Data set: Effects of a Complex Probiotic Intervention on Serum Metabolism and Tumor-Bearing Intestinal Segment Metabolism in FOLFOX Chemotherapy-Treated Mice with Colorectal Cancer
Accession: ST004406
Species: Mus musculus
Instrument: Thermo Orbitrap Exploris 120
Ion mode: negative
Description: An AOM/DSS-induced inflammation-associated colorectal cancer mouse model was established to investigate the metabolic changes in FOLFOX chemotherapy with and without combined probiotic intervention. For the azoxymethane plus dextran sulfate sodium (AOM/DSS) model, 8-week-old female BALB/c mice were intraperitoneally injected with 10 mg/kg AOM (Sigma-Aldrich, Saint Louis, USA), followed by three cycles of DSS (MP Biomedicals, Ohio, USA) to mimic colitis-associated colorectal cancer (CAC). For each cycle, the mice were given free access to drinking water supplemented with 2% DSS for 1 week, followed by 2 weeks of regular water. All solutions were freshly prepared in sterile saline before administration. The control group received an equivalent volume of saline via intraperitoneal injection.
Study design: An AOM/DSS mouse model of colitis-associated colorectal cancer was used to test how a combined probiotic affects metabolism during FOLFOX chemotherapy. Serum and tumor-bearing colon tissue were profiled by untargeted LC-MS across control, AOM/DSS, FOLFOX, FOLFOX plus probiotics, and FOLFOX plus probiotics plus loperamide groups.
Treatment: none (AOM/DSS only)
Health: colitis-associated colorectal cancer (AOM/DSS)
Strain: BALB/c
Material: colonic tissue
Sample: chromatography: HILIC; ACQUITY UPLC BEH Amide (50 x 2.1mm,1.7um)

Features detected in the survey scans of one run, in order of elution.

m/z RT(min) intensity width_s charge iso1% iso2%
177.003 4.09 2.3e5 13 - - -
210.910 4.09 2.3e5 4 - - -
314.945 4.09 2.0e5 6 - - -
314.857 4.09 1.6e5 12 - - -
311.855 4.09 1.5e5 12 - - -
308.854 4.09 1.4e5 15 - - -
276.930 4.09 1.4e5 24 - - -
268.973 4.09 1.4e5 3 - - -
243.986 4.09 1.4e5 3 - - -
240.870 4.09 1.3e5 22 - - -
238.900 4.09 1.3e5 5 - - -
392.922 4.09 1.3e5 4 - - -
384.983 4.09 1.3e5 4 - - -
226.995 4.09 1.2e5 12 - - -
312.007 4.09 1.2e5 24 - - -
240.975 4.09 1.1e5 5 - - -
238.869 4.09 1.0e5 24 - - -
192.987 4.09 1.0e5 6 - - -
242.936 4.09 1.0e5 5 - - -
246.145 4.09 9.7e4 9 - - -
337.033 4.09 9.6e4 4 - - -
200.980 4.09 9.6e4 4 - - -
428.058 4.09 9.3e4 4 - - -
257.006 4.09 9.2e4 13 - - -
272.935 4.09 8.6e4 23 - - -
301.896 4.09 8.1e4 7 - - -
466.003 4.09 8.1e4 4 - - -
358.850 4.09 8.0e4 4 - - -
168.990 4.10 9.5e5 5 - - -
258.985 4.10 4.7e5 5 - - -
313.003 4.10 4.5e5 19 1 9 14
415.062 4.10 4.0e5 4 - - -
236.987 4.10 3.1e5 14 - - -
274.056 4.10 2.9e5 3 - - -
216.918 4.10 2.6e5 9 - - -
314.964 4.10 2.3e5 12 - - -
287.016 4.10 2.1e5 6 - - -
261.001 4.10 1.6e5 6 - - -
404.044 4.10 1.5e5 8 - - -
288.940 4.10 1.5e5 4 - - -
390.980 4.10 1.5e5 17 - - -
237.870 4.10 1.1e5 20 - - -
420.009 4.10 1.1e5 4 - - -
290.954 4.10 1.0e5 18 - - -
338.988 4.10 9.4e4 3 - - -
234.871 4.10 8.5e4 20 - - -
246.968 4.10 8.3e4 5 - - -
132.030 4.11 8.4e5 14 - - -
317.098 4.11 6.9e5 3 - - -
322.044 4.11 5.7e5 6 - - -
171.006 4.11 4.7e5 6 - - -
118.998 4.11 2.3e5 4 - - -
154.975 4.12 9.4e5 3 - - -
165.019 4.12 8.2e5 72 - - -
319.042 4.12 2.6e5 4 - - -
301.032 4.12 2.1e5 4 - - -
202.026 4.12 1.4e5 70 - - -
306.075 4.14 4.2e5 35 1 13 -
216.135 4.14 3.3e5 5 - - -
115.003 4.14 2.9e5 29 - - -
210.028 4.14 2.1e5 3 - - -
210.991 4.14 1.7e5 2 - - -
326.978 4.14 1.5e5 8 - - -
232.010 4.14 1.4e5 3 - - -
104.035 4.14 7.5e4 23 - - -
138.980 4.15 7.0e5 7 - - -
291.082 4.15 3.1e5 4 - - -
228.975 4.15 2.8e5 7 - - -
566.122 4.15 1.9e5 5 1 32 -
284.017 4.15 1.6e5 4 - - -
348.959 4.15 1.2e5 6 - - -
319.006 4.15 1.1e5 8 - - -
305.044 4.15 9.7e4 20 - - -
88.984 4.15 8.0e4 9 - - -
242.006 4.16 6.9e5 4 - - -
323.028 4.16 6.3e5 6 1 10 -
329.029 4.16 2.7e5 4 - - -
260.040 4.16 1.8e5 3 - - -
565.046 4.16 1.5e5 4 - - -
547.120 4.16 1.1e5 3 - - -
298.069 4.16 9.8e4 4 - - -
211.000 4.16 9.2e4 7 - - -
313.989 4.16 9.0e4 12 - - -
216.957 4.16 8.4e4 6 - - -
100.933 4.16 8.1e4 31 - - -
181.009 4.16 8.0e4 23 - - -
246.986 4.16 7.9e4 5 - - -
218.030 4.17 4.1e5 2 - - -
285.996 4.17 2.1e5 3 - - -
311.014 4.17 1.9e5 9 - - -
155.021 4.17 1.3e5 24 - - -
232.129 4.17 1.2e5 6 - - -
174.040 4.17 1.1e5 4 - - -
305.022 4.17 9.0e4 22 - - -
166.022 4.17 7.6e4 70 - - -
282.974 4.18 7.6e5 64 - - -
175.024 4.18 7.2e5 4 - - -
359.063 4.18 3.4e5 4 - - -
235.008 4.18 2.4e5 25 - - -
312.985 4.18 1.9e5 22 - - -
435.047 4.18 1.8e5 4 - - -
361.066 4.18 1.5e5 6 - - -
236.023 4.18 1.2e5 4 - - -
375.037 4.18 1.1e5 3 - - -
157.014 4.18 1.1e5 3 - - -
192.911 4.18 1.0e5 22 - - -
209.975 4.20 5.3e5 27 - - -
132.995 4.20 4.2e5 23 - - -
445.052 4.20 3.3e5 3 - - -
269.942 4.20 3.1e5 68 - - -
195.905 4.20 3.0e5 22 - - -
652.079 4.20 1.9e5 3 - - -
226.011 4.20 1.0e5 9 - - -
131.998 4.20 1.0e5 23 - - -
192.961 4.20 1.0e5 23 - - -
381.007 4.20 9.5e4 25 - - -
302.146 4.20 8.2e4 6 - - -
235.991 4.20 7.6e4 15 - - -
354.060 4.21 8.5e5 3 - - -
330.996 4.21 6.4e5 20 1 15 -
445.006 4.21 3.1e5 5 1 13 -
281.014 4.21 2.8e5 24 - - -
376.042 4.21 1.7e5 3 - - -
211.971 4.21 1.2e5 20 - - -
156.005 4.21 1.1e5 31 - - -
244.022 4.21 1.0e5 6 - - -
408.973 4.21 9.3e4 18 - - -
369.021 4.22 8.0e5 7 1 10 -
300.048 4.22 6.2e5 9 1 9 -
384.994 4.22 3.1e5 6 1 13 -
451.024 4.22 2.4e5 6 - - -
198.954 4.22 2.4e5 25 - - -
437.034 4.22 2.0e5 7 - - -
432.016 4.22 1.9e5 6 - - -
365.929 4.22 1.7e5 22 - - -
459.016 4.22 1.5e5 7 - - -
338.038 4.22 1.4e5 4 - - -
243.027 4.22 9.5e4 5 - - -
196.903 4.22 9.2e4 22 - - -
695.085 4.22 8.9e4 4 - - -
366.926 4.23 7.0e5 24 1 19 9
204.014 4.23 4.1e5 3 - - -
146.045 4.23 2.2e5 16 - - -
466.997 4.23 2.0e5 7 - - -
273.156 4.23 1.5e5 4 - - -
329.999 4.23 1.5e5 21 - - -
271.938 4.23 1.4e5 23 - - -
190.035 4.23 1.1e5 6 - - -
173.965 4.24 5.6e5 23 - - -
272.882 4.24 5.3e5 21 - - -
143.991 4.24 3.0e5 23 - - -
145.014 4.24 1.8e5 7 - - -
384.033 4.24 1.4e5 4 - - -
236.953 4.24 1.1e5 18 - - -
273.882 4.24 1.1e5 20 - - -
199.001 4.24 8.1e4 10 - - -
146.965 4.26 7.8e5 21 - - -
262.953 4.26 7.2e5 22 - - -
261.072 4.26 6.4e5 4 - - -
235.953 4.26 5.8e5 18 - - -
254.014 4.26 2.8e5 18 - - -
340.930 4.26 2.6e5 17 - - -
313.930 4.26 1.2e5 17 - - -
170.991 4.26 1.2e5 24 - - -
651.095 4.27 2.0e5 4 - - -
223.019 4.27 1.6e5 24 - - -
365.030 4.27 1.1e5 22 - - -
247.989 4.27 9.9e4 23 - - -
304.999 4.27 8.2e4 14 - - -
275.088 4.28 1.0e6 4 1 10 -
117.019 4.28 6.0e5 25 - - -
283.028 4.28 2.2e5 25 1 20 -
161.009 4.28 2.0e5 7 - - -
482.101 4.28 2.0e5 4 - - -
247.056 4.28 1.7e5 3 - - -
297.069 4.28 1.6e5 4 - - -
360.034 4.28 9.7e4 7 - - -
312.105 4.28 7.8e4 6 - - -
229.046 4.28 7.7e4 4 - - -
166.975 4.29 4.2e5 5 - - -
196.975 4.29 3.9e5 4 - - -
101.980 4.29 3.1e5 22 - - -
274.140 4.29 1.6e5 4 - - -
205.035 4.29 1.5e5 15 - - -
426.021 4.30 8.8e5 10 1 12 -
110.970 4.30 2.3e5 24 - - -
281.978 4.30 2.1e5 26 - - -
317.027 4.30 2.0e5 3 - - -
338.065 4.30 1.7e5 4 - - -
448.003 4.30 1.4e5 8 - - -
283.974 4.30 8.7e4 58 - - -
232.952 4.32 7.5e5 4 - - -
244.970 4.32 6.5e5 4 - - -
158.993 4.32 5.9e5 4 - - -
310.929 4.32 4.0e5 4 1 11 -
254.899 4.32 3.7e5 4 - - -
322.044 4.32 3.5e5 6 - - -
214.941 4.32 2.9e5 4 - - -
274.933 4.32 1.4e5 5 1 25 -
176.956 4.32 1.4e5 4 - - -
